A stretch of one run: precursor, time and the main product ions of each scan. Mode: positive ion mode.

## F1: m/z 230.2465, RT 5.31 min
138.1250: 11
139.1444: 12
140.1180: 13
156.0537: 10
201.8661: 5
206.9395: 10
212.1048: 10
212.2382: 8
217.9622: 2
227.8061: 8
228.0190: 5
228.2678: 47
230.2487: 100

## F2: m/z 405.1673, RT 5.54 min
91.0545: 69
131.9752: 49
172.9441: 59
195.9306: 57
199.1801: 54
211.9276: 51
230.9644: 55
241.1171: 59
251.1129: 53
305.1125: 62
339.0980: 52
341.1339: 56
346.1331: 54
382.1510: 100

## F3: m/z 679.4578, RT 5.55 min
149.0749: 8
192.1453: 7
388.2469: 7
393.2268: 11
437.1934: 8
438.0726: 8
511.1297: 8
540.2866: 8
596.4295: 9
614.4901: 8
660.4775: 7
676.3755: 9
677.3963: 11
679.4581: 100

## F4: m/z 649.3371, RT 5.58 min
136.9187: 17
154.9293: 14
157.1569: 17
277.3024: 17
295.3069: 15
333.2291: 18
337.1034: 100
338.1127: 40
386.2375: 15
457.1247: 16
569.3636: 14
600.2654: 16
613.3901: 19
647.6504: 20

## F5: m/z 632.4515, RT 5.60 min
210.1528: 30
242.2112: 33
262.1483: 32
262.3279: 31
264.1588: 29
317.2171: 30
343.1348: 31
344.3251: 34
366.2977: 100
367.2979: 47
369.0051: 30
435.6974: 33
615.3591: 29
621.8487: 31

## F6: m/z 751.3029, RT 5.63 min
107.0487: 23
250.1398: 21
311.1145: 39
338.1189: 23
347.2307: 20
437.1936: 100
459.2516: 20
489.8573: 25
491.2414: 29
493.3788: 21
705.3264: 20
732.1804: 21
749.4031: 22
749.4373: 37

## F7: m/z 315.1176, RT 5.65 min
105.0324: 53
106.0359: 26
149.0597: 100
150.0637: 34
156.1433: 19
207.9429: 23
225.1849: 21
253.0693: 21
273.1851: 24
277.2167: 17
282.2531: 18
297.2945: 18
313.1253: 19
313.3299: 24

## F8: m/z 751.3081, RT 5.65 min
135.0802: 100
151.0744: 77
279.1520: 74
339.0974: 68
379.2180: 65
401.2247: 72
411.2088: 84
421.1481: 91
424.1391: 75
437.1855: 81
437.2612: 77
533.2508: 88
661.2202: 79
749.3874: 67

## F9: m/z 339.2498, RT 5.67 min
156.8156: 9
182.2238: 15
220.8752: 8
270.2950: 8
276.2070: 13
279.7043: 8
286.2126: 11
299.1712: 13
317.1803: 23
337.1073: 100
337.1903: 10
337.2350: 9
337.6586: 8
339.2490: 37

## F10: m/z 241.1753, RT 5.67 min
156.0166: 40
189.1557: 43
199.0681: 36
207.1774: 38
209.8559: 24
225.1043: 38
239.0930: 14
239.1299: 29
241.1742: 100

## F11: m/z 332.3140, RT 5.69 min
155.1079: 16
161.9309: 11
209.1586: 11
218.1121: 15
270.2031: 14
273.1786: 12
279.2516: 11
296.2895: 20
312.2827: 13
314.3050: 34
315.2441: 13
330.2605: 11
330.3401: 11
332.3167: 100

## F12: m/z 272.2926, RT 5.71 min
76.9378: 2
123.1117: 17
153.0944: 16
153.1190: 6
214.9405: 16
217.1991: 12
229.2092: 14
229.9587: 13
256.2072: 14
267.9279: 15
268.0614: 9
270.1870: 17
270.3140: 12
272.2934: 100

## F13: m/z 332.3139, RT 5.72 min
142.1777: 19
167.0797: 12
203.1890: 19
216.1854: 17
217.0612: 14
251.2047: 13
296.2863: 20
297.2945: 13
313.2368: 18
314.3107: 18
315.3115: 36
330.2997: 33
330.3440: 21
332.3153: 100

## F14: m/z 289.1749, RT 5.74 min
116.1037: 75
186.0916: 49
217.8391: 47
220.9404: 37
229.7416: 18
233.2391: 100

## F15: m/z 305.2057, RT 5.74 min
93.0694: 65
139.0390: 79
175.1185: 79
210.1531: 79
238.0756: 67
259.9642: 60
264.1688: 73
265.1802: 83
275.1563: 87
278.1688: 54
287.2001: 100
298.1360: 85
302.1046: 38
303.1957: 92

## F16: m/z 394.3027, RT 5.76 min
110.0689: 55
156.0762: 27
281.1740: 18
293.9307: 16
310.7935: 24
311.1258: 17
325.2415: 21
327.1575: 17
360.7819: 13
361.1790: 23
369.9272: 14
377.2979: 17
392.3127: 16
394.3034: 100

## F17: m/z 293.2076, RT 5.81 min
131.0124: 22
133.0959: 21
151.1136: 36
165.1678: 25
191.1400: 24
251.1512: 41
252.9744: 16
275.2028: 26
276.2046: 27
277.2036: 20
291.1463: 21
291.1899: 90
291.2176: 18
293.2085: 100

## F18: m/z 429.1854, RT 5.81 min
133.0454: 9
144.9319: 17
177.0490: 9
235.0602: 13
241.1477: 16
261.1753: 11
325.2346: 9
328.2602: 10
349.1332: 20
349.2329: 10
367.1458: 21
385.1672: 15
426.2692: 11
429.1849: 100

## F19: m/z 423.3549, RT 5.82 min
130.8438: 21
131.9709: 21
132.0121: 29
211.1398: 26
320.2040: 21
328.1917: 22
355.1519: 100
356.1625: 41
356.1961: 33
357.1523: 37
358.1728: 22
381.1584: 26
385.1555: 27
420.2909: 25

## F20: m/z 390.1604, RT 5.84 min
241.1438: 18
243.1582: 29
253.2073: 16
259.1527: 15
259.1848: 17
290.2197: 19
318.1557: 18
333.1522: 19
349.1336: 54
350.1393: 34
351.1335: 18
367.1466: 100
368.1488: 16
385.1616: 44

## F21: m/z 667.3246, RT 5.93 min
123.0985: 11
132.0990: 10
142.9379: 20
144.9343: 9
164.0680: 11
227.1977: 13
337.2015: 10
354.9988: 9
355.1504: 100
356.1577: 21
539.1499: 10
567.3813: 10
665.3252: 12
665.4462: 22

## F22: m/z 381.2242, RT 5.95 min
122.0607: 14
175.7881: 12
199.0991: 16
211.0745: 15
225.9474: 11
236.0959: 14
323.1742: 12
325.1450: 11
340.1797: 13
354.3768: 14
364.2421: 12
365.2950: 15
379.3152: 13
381.2223: 100

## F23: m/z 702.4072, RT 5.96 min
109.0306: 15
141.1001: 17
142.9335: 14
164.9846: 14
309.1889: 15
423.1563: 15
569.2934: 14
594.3425: 16
649.2638: 16
662.3830: 14
687.3861: 23
691.8967: 15
699.4368: 15
702.4032: 100

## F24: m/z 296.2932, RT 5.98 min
115.9578: 9
155.9319: 12
179.1498: 13
223.2031: 12
247.8219: 13
251.1983: 10
253.1832: 11
276.2028: 10
277.2520: 12
279.2350: 10
294.1921: 9
294.2256: 12
294.3368: 10
296.2950: 100

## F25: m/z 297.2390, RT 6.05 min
167.1413: 16
175.9568: 12
177.1283: 18
224.9817: 12
242.7535: 17
254.2896: 15
263.2312: 11
277.2126: 19
279.2184: 16
294.1626: 11
295.0782: 23
295.1465: 16
295.2233: 22
297.2418: 100

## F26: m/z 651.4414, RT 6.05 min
133.1027: 21
142.9380: 21
292.1385: 23
294.2070: 18
297.2373: 100
298.2366: 25
377.1943: 32
378.2122: 19
443.2056: 51
484.7866: 24
601.3492: 22
619.4688: 22
649.3625: 21
649.4109: 22

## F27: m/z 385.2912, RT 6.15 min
104.0693: 29
135.1218: 26
137.1048: 28
149.1212: 28
218.2003: 34
251.0690: 30
300.1943: 30
305.2848: 29
333.2731: 49
352.3187: 26
355.2499: 26
359.2223: 26
365.2565: 25
385.2941: 100

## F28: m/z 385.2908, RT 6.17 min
161.0964: 19
265.1336: 16
265.1887: 20
277.1771: 16
287.2034: 17
320.9203: 15
333.3098: 15
342.1721: 16
342.2200: 20
350.3120: 22
360.1927: 17
377.6772: 26
383.1661: 20
385.2910: 100

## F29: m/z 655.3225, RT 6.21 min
142.9388: 17
144.9392: 9
183.0955: 10
309.1854: 9
339.1573: 32
341.1679: 12
347.2977: 9
358.1786: 10
383.2053: 10
413.2823: 9
469.3297: 9
590.1529: 9
653.3511: 14
655.3264: 100

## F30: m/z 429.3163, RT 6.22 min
133.0616: 16
155.0734: 12
191.0768: 11
269.1512: 13
327.0787: 14
328.1991: 14
341.2084: 13
363.1831: 12
367.1264: 19
368.1192: 13
373.2424: 15
426.1421: 16
427.3015: 13
429.3169: 100

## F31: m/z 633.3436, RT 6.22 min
142.9385: 11
160.0851: 7
175.0896: 8
228.9741: 6
253.9886: 7
309.2869: 6
333.2046: 8
339.1567: 100
339.2047: 7
340.1542: 18
341.1573: 15
419.3370: 7
444.2688: 13
607.6871: 7

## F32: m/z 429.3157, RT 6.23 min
100.8581: 10
193.9263: 19
207.9802: 13
226.9415: 10
322.3157: 13
323.3241: 10
328.1807: 10
367.1127: 9
385.1241: 11
403.1325: 10
427.1899: 10
427.2887: 11
427.3709: 9
429.3213: 100

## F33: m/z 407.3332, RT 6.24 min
135.1033: 44
174.8919: 67
213.2166: 77
220.1303: 46
239.1516: 70
289.2238: 44
293.2043: 69
339.1572: 100
340.1500: 44
369.2079: 60
392.1748: 53
404.3444: 53
405.2773: 47
405.3407: 47

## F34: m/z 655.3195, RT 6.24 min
142.9436: 16
159.1219: 11
280.8905: 14
283.1901: 12
304.1696: 13
339.1567: 41
340.1647: 18
341.1628: 19
361.1804: 11
450.9000: 12
637.0133: 14
651.3593: 12
653.3672: 18
655.3243: 100

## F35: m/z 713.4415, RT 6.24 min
184.1066: 16
339.1619: 16
351.1505: 13
397.1964: 13
432.1115: 13
435.1993: 13
443.2119: 25
487.2503: 19
493.5642: 13
531.2350: 20
590.3118: 15
690.7552: 15
710.4147: 14
713.4438: 100

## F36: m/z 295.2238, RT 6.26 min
135.1003: 15
179.1449: 13
187.1299: 13
189.1282: 16
193.1620: 13
205.1511: 12
223.1687: 13
247.1737: 12
277.2160: 15
278.1850: 12
279.2341: 12
283.1799: 13
293.2078: 18
295.2238: 100

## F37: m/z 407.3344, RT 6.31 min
133.0878: 86
177.1106: 31
199.1384: 27
203.2317: 31
213.2197: 33
325.1916: 28
334.1971: 38
339.1614: 43
340.1672: 47
387.1895: 31
387.2247: 31
405.2656: 39
405.2937: 31
407.3383: 100

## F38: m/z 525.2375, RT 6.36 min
163.0254: 14
225.0671: 15
225.1553: 20
233.0700: 13
243.1622: 36
243.1853: 15
269.1846: 21
287.1866: 22
313.2098: 30
357.2434: 15
483.2321: 13
523.2886: 19
523.3218: 13
525.2415: 100

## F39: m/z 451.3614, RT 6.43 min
96.8766: 38
133.0835: 39
177.1077: 49
197.1045: 39
217.1405: 40
217.8214: 45
227.2115: 39
240.7516: 47
257.2517: 37
283.1759: 86
301.2526: 43
301.2900: 44
385.1633: 44
451.3643: 100

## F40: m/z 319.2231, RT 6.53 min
163.1135: 19
169.1183: 14
181.0383: 10
189.1339: 13
190.9749: 20
262.1863: 15
269.0270: 12
282.2466: 14
301.2128: 77
302.2049: 14
302.2273: 14
304.2844: 16
317.2086: 65
319.2270: 100

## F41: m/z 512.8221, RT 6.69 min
117.1116: 9
142.0614: 10
167.1029: 7
189.1283: 8
278.6967: 7
323.2455: 6
361.2850: 7
391.2099: 8
417.2428: 9
481.2439: 7
510.3065: 9
510.9842: 7
511.3023: 7
512.8229: 100

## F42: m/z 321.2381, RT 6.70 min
136.9719: 8
169.0223: 8
182.1081: 9
193.9511: 10
209.0779: 8
214.9783: 11
229.1955: 8
234.1088: 10
279.1118: 8
287.8615: 9
290.8505: 9
316.0927: 8
319.2257: 47
321.2385: 100

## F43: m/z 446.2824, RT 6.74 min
165.9982: 8
177.1043: 9
210.1123: 8
267.1560: 9
288.2292: 9
349.8013: 11
363.2468: 8
379.2485: 8
385.1628: 8
429.2859: 8
439.8781: 10
443.3358: 8
444.3356: 24
446.2831: 100

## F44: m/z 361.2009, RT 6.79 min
104.9506: 12
113.1293: 12
149.0559: 9
158.9741: 10
218.0186: 12
226.9568: 8
264.3147: 8
281.2433: 100
282.2496: 24
287.2408: 9
358.2240: 14
358.7365: 11
359.2227: 18
359.2473: 13

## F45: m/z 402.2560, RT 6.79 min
174.7896: 25
215.1977: 16
281.2461: 100
282.2541: 42
357.1964: 22
361.2078: 19
363.2023: 16
364.2006: 20
382.2866: 22
383.1821: 16
399.3155: 36
400.3054: 28
400.3528: 32
402.2578: 84

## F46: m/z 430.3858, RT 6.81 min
144.1003: 11
145.0999: 6
158.9891: 6
226.9509: 7
252.0386: 6
273.7651: 6
311.2939: 28
312.2960: 14
325.3283: 9
349.0471: 7
365.2534: 6
428.2939: 9
428.3748: 100
430.3877: 87

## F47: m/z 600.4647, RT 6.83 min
213.2182: 9
231.1887: 8
239.1299: 9
242.1555: 11
258.2500: 8
311.2147: 9
354.1405: 12
363.1523: 10
583.4379: 38
583.4935: 11
584.4423: 14
597.3447: 9
597.3836: 13
600.4680: 100

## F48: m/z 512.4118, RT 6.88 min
125.9436: 24
133.0868: 24
139.1118: 23
177.1136: 36
348.2277: 39
349.2291: 36
455.2896: 24
474.3750: 27
495.3835: 100
497.3792: 44
497.4103: 24
509.3110: 25
509.3786: 24
512.4186: 72

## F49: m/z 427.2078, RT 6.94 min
142.9359: 2
151.0990: 2
152.0988: 2
271.1400: 3
311.2957: 3
342.6915: 2
349.6903: 2
359.2189: 2
385.1762: 2
386.1741: 2
407.3397: 2
409.3398: 3
425.0252: 3
427.2097: 100

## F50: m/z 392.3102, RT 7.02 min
149.0242: 41
208.1642: 41
236.1657: 46
263.1897: 39
276.1874: 100
276.2083: 42
277.2005: 39
297.1850: 32
327.2263: 34
374.3029: 93
375.3294: 41
389.1816: 35
389.2641: 38
392.3133: 61

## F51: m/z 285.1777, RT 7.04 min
126.1022: 10
133.0776: 8
139.1493: 10
165.1227: 2
177.1577: 10
181.8212: 9
185.1561: 5
223.2034: 7
241.2121: 9
247.2460: 12
250.2690: 9
263.1089: 8
283.2808: 4
285.1778: 100

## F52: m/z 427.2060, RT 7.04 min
145.1717: 5
270.2821: 3
304.2185: 3
311.2747: 4
318.1418: 4
347.3050: 8
363.6991: 3
373.8655: 6
377.4259: 5
381.9011: 4
413.2660: 5
425.2166: 10
425.2950: 3
427.2095: 100

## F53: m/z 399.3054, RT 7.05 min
107.0673: 7
167.8731: 13
173.1330: 10
195.1118: 8
197.9745: 8
205.2056: 8
226.8337: 12
230.8682: 7
285.1787: 21
286.2296: 10
297.2055: 8
355.9334: 9
397.2665: 12
399.3058: 100

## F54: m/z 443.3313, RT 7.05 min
127.1077: 11
135.1196: 10
211.2047: 12
255.2338: 9
260.1472: 11
333.2154: 12
347.3251: 13
365.3521: 9
378.2693: 9
410.2814: 11
423.3675: 13
441.3036: 10
441.3361: 10
443.3363: 100

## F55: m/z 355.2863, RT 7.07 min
201.0978: 45
207.1029: 44
273.1788: 60
280.9776: 49
285.1808: 70
286.1869: 100
295.2236: 70
317.2866: 40
328.6676: 48
331.3029: 82
332.2948: 45
353.1673: 46
353.2585: 53
353.2908: 97

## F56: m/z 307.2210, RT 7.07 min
175.1555: 21
193.0819: 37
201.8691: 17
216.0800: 15
245.2252: 16
263.2023: 24
267.2083: 16
269.9547: 14
279.1620: 14
305.1578: 17
305.1804: 12
305.2084: 12
307.2238: 100

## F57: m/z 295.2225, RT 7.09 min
199.0173: 16
218.0768: 20
251.1950: 16
254.0452: 11
257.2784: 4
279.1617: 44
293.1666: 21
295.2215: 100

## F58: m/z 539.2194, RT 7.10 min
196.0271: 8
231.8275: 9
279.2349: 8
295.2251: 13
297.1768: 12
391.2672: 8
391.2961: 9
471.2350: 100
472.2383: 27
473.2308: 26
474.2483: 8
501.3186: 9
535.9930: 8
539.2260: 10

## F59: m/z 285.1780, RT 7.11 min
101.0580: 12
119.0840: 17
135.1148: 14
145.1043: 9
171.8154: 9
188.9119: 13
215.2556: 13
220.2630: 17
224.2151: 12
234.9348: 13
243.2343: 12
264.0940: 12
265.2564: 14
285.1785: 100

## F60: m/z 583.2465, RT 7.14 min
345.7965: 6
347.2747: 7
355.2985: 8
395.3261: 7
478.7362: 10
515.2056: 7
515.2616: 100
516.2650: 21
517.2590: 20
560.9752: 8
561.9891: 9
569.7773: 7
581.3610: 7
583.2532: 16

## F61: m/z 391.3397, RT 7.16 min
193.9154: 23
195.1145: 67
195.7935: 6
222.1490: 17
275.1992: 18
278.2418: 25
279.2320: 22
285.2875: 19
295.2734: 16
321.2306: 40
323.2993: 25
389.2942: 18
391.3440: 100

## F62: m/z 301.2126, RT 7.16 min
135.1173: 17
161.1343: 17
189.1202: 15
190.0876: 15
219.2131: 16
231.0890: 13
247.1396: 12
256.8130: 16
261.8803: 15
263.2348: 17
282.2834: 16
283.2674: 21
299.1781: 13
301.2149: 100

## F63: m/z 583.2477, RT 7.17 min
133.0271: 8
142.9392: 9
231.1979: 9
285.1698: 7
321.2378: 9
395.3101: 9
468.0757: 8
504.2738: 8
515.2585: 100
516.2577: 18
569.6547: 10
580.3768: 8
581.3943: 15
583.2563: 12

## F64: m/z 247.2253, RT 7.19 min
88.1180: 14
90.8669: 13
97.8587: 15
104.0086: 16
159.8384: 15
160.1204: 14
187.1547: 15
229.2144: 100
230.2285: 29
231.2166: 16
233.8962: 14
245.0447: 14
245.2193: 15
247.2238: 33

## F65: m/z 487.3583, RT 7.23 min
133.0982: 7
183.1035: 8
183.8557: 7
215.0953: 6
261.8867: 6
292.7514: 6
321.2448: 7
344.9167: 6
363.1412: 7
450.3680: 7
473.7810: 7
485.2824: 7
485.3263: 6
487.3600: 100

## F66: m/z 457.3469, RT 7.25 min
218.1890: 7
231.8493: 10
281.2313: 11
305.1324: 8
323.1856: 7
343.7537: 7
352.3605: 8
380.2153: 7
389.2329: 6
407.7339: 7
413.2435: 10
434.7518: 10
437.2328: 8
457.3484: 100

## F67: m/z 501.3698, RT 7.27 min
113.9606: 62
220.9287: 52
221.1358: 100
273.1825: 46
303.1054: 45
331.3544: 64
367.1729: 45
435.1772: 59
452.8934: 46
482.2623: 100
488.2116: 64
497.0376: 48
498.3605: 65
499.3648: 70

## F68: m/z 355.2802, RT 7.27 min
74.9261: 6
209.1187: 6
263.2392: 6
311.7947: 8
312.1779: 7
313.2863: 6
314.3337: 6
331.3110: 7
336.1904: 6
337.3300: 6
349.8096: 7
353.1454: 6
353.2692: 12
355.2811: 100

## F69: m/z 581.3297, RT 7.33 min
208.1207: 8
284.1822: 6
299.2019: 5
300.1942: 7
336.7081: 6
347.2822: 5
349.2321: 7
408.0624: 7
497.9732: 8
501.3741: 100
502.3712: 39
502.5583: 6
503.3719: 10
578.6815: 8

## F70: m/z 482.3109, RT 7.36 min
145.0997: 11
217.1287: 15
237.2286: 3
285.2840: 8
299.1918: 9
379.7569: 10
416.2692: 9
435.1537: 8
440.3130: 10
478.9762: 12
479.2681: 4
479.3422: 9
480.4365: 13
482.3149: 100

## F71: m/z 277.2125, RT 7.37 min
134.1312: 15
149.0193: 12
168.0742: 8
191.1785: 9
277.2119: 100

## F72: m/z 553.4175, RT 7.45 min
138.0572: 10
222.7721: 8
225.0863: 8
265.2079: 10
286.0037: 9
299.1935: 100
300.1964: 21
301.2083: 11
313.1557: 11
326.1718: 9
393.3122: 8
430.1526: 8
484.4274: 9
551.3987: 11

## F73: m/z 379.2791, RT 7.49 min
128.9516: 12
156.9948: 10
243.9456: 10
309.1567: 11
311.1096: 11
311.1905: 13
314.2306: 10
317.1515: 10
335.1576: 12
350.1550: 10
376.3278: 12
377.2202: 16
377.3141: 20
379.2801: 100

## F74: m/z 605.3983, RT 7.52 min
185.2152: 20
265.2530: 20
323.2600: 19
324.1544: 18
325.2096: 90
326.2069: 28
327.2064: 16
395.2348: 16
465.2670: 19
466.2549: 17
603.3047: 35
603.3765: 20
603.4285: 27
605.4006: 100

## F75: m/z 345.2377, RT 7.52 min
123.1292: 17
152.1352: 16
223.1047: 16
226.1562: 13
227.0760: 21
235.2470: 18
250.7661: 15
307.2419: 16
319.2318: 16
325.2770: 14
325.3093: 15
327.2886: 15
343.1551: 21
345.2421: 100

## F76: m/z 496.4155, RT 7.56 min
153.1609: 15
221.1369: 14
223.1259: 16
226.9555: 38
258.2372: 16
284.1736: 28
284.2663: 14
294.1833: 15
329.3029: 22
466.2814: 20
479.3950: 100
480.3962: 35
481.2748: 15
496.4174: 28

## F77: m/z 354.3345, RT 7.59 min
111.1188: 26
149.1019: 27
220.9314: 31
226.2170: 25
255.2556: 26
265.2730: 28
285.1429: 30
295.2803: 44
301.2891: 37
313.2870: 44
319.3037: 100
320.3103: 26
331.3005: 42
337.3040: 27

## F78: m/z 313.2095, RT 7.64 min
133.8201: 1
147.1687: 9
150.1291: 8
153.9303: 6
158.9612: 10
228.0762: 7
243.2190: 9
252.2372: 6
287.3449: 3
311.1198: 5
311.1936: 6
311.2673: 6
313.2104: 100

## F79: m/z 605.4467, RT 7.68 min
115.0851: 5
153.1979: 5
230.8893: 6
291.0309: 7
305.1738: 6
325.2097: 100
326.2141: 23
327.2148: 15
334.1642: 5
602.3636: 6
602.3912: 6
603.3111: 9
603.4235: 19
605.4431: 6

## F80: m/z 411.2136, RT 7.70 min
128.9589: 6
155.0139: 6
180.1371: 11
245.2441: 6
301.2128: 7
355.1566: 4
355.2053: 4
387.2013: 5
392.3487: 6
407.8461: 3
409.2098: 4
409.2903: 12
409.3507: 3
411.2147: 100

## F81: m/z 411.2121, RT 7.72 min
149.1918: 7
166.0344: 8
185.2183: 8
299.2230: 7
301.2150: 13
311.1903: 6
321.2556: 5
371.1611: 6
407.9263: 6
408.2761: 10
409.1775: 9
409.2255: 6
409.2882: 6
411.2152: 100

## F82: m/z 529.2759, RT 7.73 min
142.9387: 14
191.1042: 15
213.0395: 14
235.0755: 14
239.2347: 14
265.1466: 14
302.8349: 14
315.2339: 16
330.2248: 13
342.2531: 14
390.1912: 16
427.2684: 15
527.2766: 18
529.2753: 100

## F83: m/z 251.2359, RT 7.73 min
107.0858: 38
151.1405: 48
153.1240: 31
154.9693: 40
177.1603: 100
193.0848: 35
233.2231: 31
234.2371: 35
249.1461: 24
249.1761: 40
251.2382: 76

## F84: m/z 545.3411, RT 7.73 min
123.0422: 49
142.9382: 22
195.0617: 24
217.1317: 27
274.1107: 20
311.1422: 48
317.1663: 20
335.2420: 19
337.3041: 23
401.2728: 24
401.7713: 21
481.3358: 19
542.3449: 22
545.3395: 100

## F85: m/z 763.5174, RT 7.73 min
347.2419: 18
361.2171: 20
388.2672: 21
406.2879: 18
437.3072: 18
443.8409: 18
452.3257: 18
457.2151: 18
589.4953: 21
692.3468: 18
760.4921: 53
761.2651: 22
761.5372: 26
763.5138: 100

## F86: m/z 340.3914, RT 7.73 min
189.9915: 26
218.1374: 3
240.2486: 38
256.2710: 18
263.1573: 5
269.2686: 16
298.1360: 12
301.2118: 74
331.2274: 25
338.1198: 23
338.3503: 13
340.3949: 100

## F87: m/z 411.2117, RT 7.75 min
221.1709: 29
250.1772: 44
251.1762: 26
295.2115: 11
301.2124: 19
330.1521: 14
341.1711: 15
345.2417: 14
347.2378: 15
392.3126: 16
407.2990: 14
408.2849: 16
409.2943: 15
411.2141: 100

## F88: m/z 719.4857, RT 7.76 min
80.8711: 18
151.0694: 22
221.0495: 19
347.2600: 20
396.1497: 20
430.9278: 19
512.7556: 25
716.4028: 30
716.4579: 20
716.9588: 21
717.4073: 38
717.4631: 25
717.7485: 22
719.4929: 100

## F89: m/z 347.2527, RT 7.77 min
254.8362: 3
270.8517: 3
291.2246: 5
302.2188: 4
307.6754: 6
309.2344: 4
315.7148: 4
343.2666: 3
344.1964: 5
345.1682: 7
345.2335: 6
345.2440: 4
345.2588: 7
347.2557: 100

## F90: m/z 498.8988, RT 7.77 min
107.0838: 24
119.0864: 25
189.1592: 23
226.9515: 100
244.8920: 29
298.1671: 25
329.2455: 28
365.2037: 25
439.3533: 29
457.3132: 24
482.3452: 25
496.3076: 28
497.1971: 26
497.3579: 71

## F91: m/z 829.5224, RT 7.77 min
193.1264: 13
216.9119: 13
270.9730: 13
296.2148: 13
299.1989: 17
351.2281: 24
441.3037: 16
507.3984: 15
566.9030: 14
615.7106: 19
672.3060: 17
691.1507: 17
692.4857: 13
829.5319: 100

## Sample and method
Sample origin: Homo sapiens
Mass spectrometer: maXis
Preparation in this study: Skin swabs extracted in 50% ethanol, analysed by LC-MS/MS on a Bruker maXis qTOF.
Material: facial skin swab
Time: day 2
Title: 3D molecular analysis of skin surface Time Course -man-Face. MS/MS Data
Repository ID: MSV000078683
